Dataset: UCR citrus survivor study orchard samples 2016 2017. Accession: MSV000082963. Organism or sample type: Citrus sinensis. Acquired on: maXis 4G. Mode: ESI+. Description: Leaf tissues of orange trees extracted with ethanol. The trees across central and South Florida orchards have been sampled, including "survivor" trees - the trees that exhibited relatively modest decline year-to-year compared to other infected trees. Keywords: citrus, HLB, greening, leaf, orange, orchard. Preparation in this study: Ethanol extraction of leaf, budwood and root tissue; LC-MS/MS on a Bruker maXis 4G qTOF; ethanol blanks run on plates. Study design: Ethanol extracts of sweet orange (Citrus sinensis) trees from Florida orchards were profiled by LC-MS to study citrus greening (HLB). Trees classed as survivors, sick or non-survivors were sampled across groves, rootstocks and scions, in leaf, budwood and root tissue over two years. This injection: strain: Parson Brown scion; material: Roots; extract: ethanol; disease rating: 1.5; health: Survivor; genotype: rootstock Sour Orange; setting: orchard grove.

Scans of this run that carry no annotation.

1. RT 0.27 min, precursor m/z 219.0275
strong (>30%): 219.0266
medium (5-30%): 144.0032 156.0051 160.0952 165.0405 172.0992 195.0568 200.9662 208.0226 209.0490

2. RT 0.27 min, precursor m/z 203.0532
strong (>30%): 173.0304 201.0625
medium (5-30%): 85.0292 129.0287 141.1030 143.0170 155.0186 156.0275 183.0494 185.0355

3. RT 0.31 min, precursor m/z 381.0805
strong (>30%): 381.0806
medium (5-30%): 217.1200 287.0528 379.0899 379.1253 379.1726
weak (<5%): 116.0686 176.1021 188.0936 206.0213

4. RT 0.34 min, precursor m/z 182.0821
strong (>30%): 123.0444 136.0763 165.0532 182.0840
medium (5-30%): 119.0460 136.0554 137.0793 147.0520 159.9686 177.9815

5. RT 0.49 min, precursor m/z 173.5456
strong (>30%): 171.0442
medium (5-30%): 137.0284 148.0386 150.0199 162.0382 163.0379
weak (<5%): 110.0117 119.0163 128.0217 149.9890

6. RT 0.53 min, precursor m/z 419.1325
strong (>30%): 85.0281 145.0508 203.0264 286.0783 321.0251 374.1414 409.1034
medium (5-30%): 146.0555 152.0711 341.0797

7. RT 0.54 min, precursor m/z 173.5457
strong (>30%): 171.0427
medium (5-30%): 150.0139 153.0346 162.0403
weak (<5%): 84.9598 133.0173 137.0289 143.0038 158.9960 172.0259

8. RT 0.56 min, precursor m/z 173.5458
strong (>30%): 171.0421
medium (5-30%): 137.0317 139.0375 162.0376 172.0425
weak (<5%): 97.0274 115.0061 142.9822 163.2106 171.0093

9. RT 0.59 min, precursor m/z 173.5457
strong (>30%): 171.0427
medium (5-30%): 128.0239 137.0306 162.0401
weak (<5%): 93.0484 113.9678 115.0068 116.9885 148.0385 162.1554

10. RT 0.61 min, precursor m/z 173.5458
strong (>30%): 171.0423
medium (5-30%): 150.0169 162.0376
weak (<5%): 87.0484 110.0088 114.9790 124.9958 153.0397 153.1526 170.0488

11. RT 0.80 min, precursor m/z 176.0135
strong (>30%): 116.9778 132.0057 132.0307 147.0454 156.9631 165.0400 166.9840 168.9646 173.9821
medium (5-30%): 115.0530

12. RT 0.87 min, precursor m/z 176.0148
strong (>30%): 97.0054 125.0002 126.9966 136.0889 148.0037 150.0152 157.0166 158.0065 166.9826 172.9690

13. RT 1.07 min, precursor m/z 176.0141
strong (>30%): 104.0083 106.9930 125.0054 131.9986 150.0044 156.9619 158.0020 158.9693 172.9690 176.0111

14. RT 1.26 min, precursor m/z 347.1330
strong (>30%): 225.0785 347.1316
medium (5-30%): 121.0292 147.0466 167.0704 182.0883 201.0102 226.0788 243.1810 285.1351

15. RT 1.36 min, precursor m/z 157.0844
strong (>30%): 157.0837
medium (5-30%): 125.0059 133.9818 142.9870
weak (<5%): 101.0578 119.0617 138.0536 143.9812 144.9375 146.0308

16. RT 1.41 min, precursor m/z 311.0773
strong (>30%): 91.0545
medium (5-30%): 101.0248 105.0327 119.0514 127.0347 177.0625 210.9217 265.0656 269.0853 311.0781

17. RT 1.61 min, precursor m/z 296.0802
strong (>30%): 163.0396 273.0636
medium (5-30%): 164.0424 219.0191 237.0299 255.0492 264.0589 285.0771 291.0380
weak (<5%): 255.0177

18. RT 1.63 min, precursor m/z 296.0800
strong (>30%): 105.0347 163.0392 273.0639
medium (5-30%): 142.9991 146.9989 161.0139 164.0467 201.0056 237.0258 291.0420

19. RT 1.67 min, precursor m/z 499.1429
strong (>30%): 176.0722 499.1426
medium (5-30%): 193.0501 338.1228 355.1035
weak (<5%): 129.0549 134.0576 177.0739 347.0933 497.1292

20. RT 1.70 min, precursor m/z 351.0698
strong (>30%): 351.0715
medium (5-30%): 134.0971 158.9734 193.0516 233.0266 233.1159 309.0837 328.0862 349.1420 349.1838

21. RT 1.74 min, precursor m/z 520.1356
strong (>30%): 193.0505 520.1352
medium (5-30%): 194.0554 215.0303 331.1023 355.1017 356.1078 501.1602
weak (<5%): 85.0288 178.0273

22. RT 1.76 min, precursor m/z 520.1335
strong (>30%): 193.0508 355.1058
medium (5-30%): 178.0289 194.0500 215.0316 259.0991 260.1082 327.0890 331.0987 501.1649

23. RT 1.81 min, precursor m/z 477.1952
strong (>30%): 281.1027 477.1946
medium (5-30%): 163.0428 175.1098 176.0732 188.0689 190.0867 208.0595 251.0710 458.1754

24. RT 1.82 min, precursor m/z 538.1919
strong (>30%): 272.1318 538.1944
medium (5-30%): 176.0713 202.0883 209.0819 230.1237 273.1341 281.0878 519.0031 535.2324

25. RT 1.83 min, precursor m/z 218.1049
strong (>30%): 172.0969
medium (5-30%): 86.0951 104.0307 130.0888 172.1280 173.0972 174.0975 179.0087 199.1582 200.0938

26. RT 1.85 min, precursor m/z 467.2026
strong (>30%): 176.0712 465.2249 467.1985
medium (5-30%): 160.0758 174.0951 190.0867 218.1188 290.1656 380.1725 422.1801

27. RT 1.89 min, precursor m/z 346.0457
strong (>30%): 134.0601
medium (5-30%): 135.0649 177.0108 243.1723 344.0954
weak (<5%): 105.0318 135.0430 158.9981 229.0916 334.0529

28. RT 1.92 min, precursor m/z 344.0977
strong (>30%): 134.0611
medium (5-30%): 135.0644 228.1023 230.0116 231.0211 261.0960 316.7121 323.0279 334.0497 344.1005

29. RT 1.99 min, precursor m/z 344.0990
strong (>30%): 134.0610
medium (5-30%): 91.0570 135.0641 344.0991
weak (<5%): 119.0816 163.0781 183.0736 254.0263 284.9652 324.0456

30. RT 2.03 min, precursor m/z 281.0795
strong (>30%): 120.0437 281.0836
medium (5-30%): 134.0686 144.0820 149.0288 152.0790 207.1572 229.0644 259.0724 264.0899
